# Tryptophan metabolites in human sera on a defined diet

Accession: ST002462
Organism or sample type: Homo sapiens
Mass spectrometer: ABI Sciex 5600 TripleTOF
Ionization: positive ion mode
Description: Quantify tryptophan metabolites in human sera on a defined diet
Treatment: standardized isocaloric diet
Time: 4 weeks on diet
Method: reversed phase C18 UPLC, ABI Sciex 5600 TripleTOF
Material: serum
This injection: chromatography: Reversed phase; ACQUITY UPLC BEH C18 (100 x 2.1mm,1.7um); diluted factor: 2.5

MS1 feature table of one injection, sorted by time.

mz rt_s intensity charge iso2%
220.136 131 2.4e2 - -
192.055 131 2.1e2 - -
327.119 131 2.0e2 - -
190.952 131 1.8e2 - -
381.326 131 1.8e2 - -
156.117 131 1.5e2 - -
385.360 131 1.5e2 - -
185.113 131 1.3e2 - -
191.957 131 1.2e2 - -
116.983 131 1.1e2 - -
239.262 131 1.0e2 - -
140.000 131 7.3e1 - -
147.059 131 7.3e1 - -
123.092 131 7.1e1 - -
100.048 131 6.6e1 - -
154.983 131 6.5e1 - -
148.055 131 4.6e1 - -
234.045 134 4.6e2 - -
149.038 134 3.8e2 - -
155.018 134 3.5e2 - -
203.993 134 3.4e2 - -
59.053 134 2.6e2 - -
157.983 134 2.3e2 - -
153.002 134 1.9e2 - -
175.995 134 1.9e2 - -
69.038 134 5.1e1 - -
97.036 134 4.6e1 - -
83.067 134 4.1e1 - -
258.149 136 4.2e2 - -
129.985 136 1.1e2 - -
199.135 136 7.9e1 - -
119.718 138 5.6e2 - -
91.061 138 4.7e2 - -
93.077 138 2.9e2 - -
118.076 138 1.3e2 - -
105.078 138 1.3e2 - -
188.088 140 4.5e2 - -
165.584 140 3.6e2 - -
151.939 140 5.4e1 - -
101.068 145 3.1e2 - -
99.052 145 2.5e2 - -
384.352 145 1.4e2 - -
200.096 145 1.0e2 - -
162.127 145 6.1e1 - -
196.123 145 5.6e1 - -
181.120 145 5.1e1 - -
97.072 145 4.7e1 - -
237.113 147 1.1e2 - -
217.885 147 8.6e1 - -
215.993 147 8.4e1 - -
207.197 147 6.7e1 - -
104.018 147 5.7e1 - -
197.923 147 5.1e1 - -
243.113 150 2.8e2 - -
167.073 150 2.6e2 - -
139.088 150 1.9e2 - -
128.080 150 1.7e2 - -
275.921 150 1.2e2 - -
107.960 150 1.1e2 - -
168.087 150 9.8e1 - -
210.956 150 8.6e1 - -
241.912 150 7.6e1 - -
218.952 150 6.5e1 - -
182.082 150 6.4e1 - -
100.941 150 5.8e1 - -
84.087 150 5.5e1 - -
72.086 150 5.3e1 - -
182.981 150 4.9e1 - -
162.014 150 4.4e1 - -
223.195 150 4.3e1 - -
121.112 150 4.2e1 - -
352.355 152 7.8e2 - -
353.361 152 5.4e2 - -
143.973 152 4.5e2 - -
99.977 152 3.7e2 - -
384.347 152 3.0e2 - -
187.079 152 2.4e2 - -
226.287 152 2.2e2 - -
211.082 152 2.2e2 - -
153.107 152 2.0e2 - -
199.129 152 1.9e2 - -
128.983 152 1.8e2 - -
101.972 152 1.7e2 - -
125.071 152 1.6e2 - -
182.099 152 1.5e2 - -
179.125 152 1.4e2 - -
250.065 152 1.4e2 - -
113.070 152 1.3e2 - -
180.127 152 1.3e2 - -
372.150 152 1.2e2 - -
371.358 152 1.2e2 - -
258.916 152 1.2e2 - -
153.071 152 1.2e2 - -
184.116 152 1.1e2 - -
185.147 152 1.1e2 - -
90.954 152 1.0e2 - -
227.167 152 9.8e1 - -
156.080 152 8.1e1 - -
150.072 152 7.9e1 - -
119.098 152 6.3e1 - -
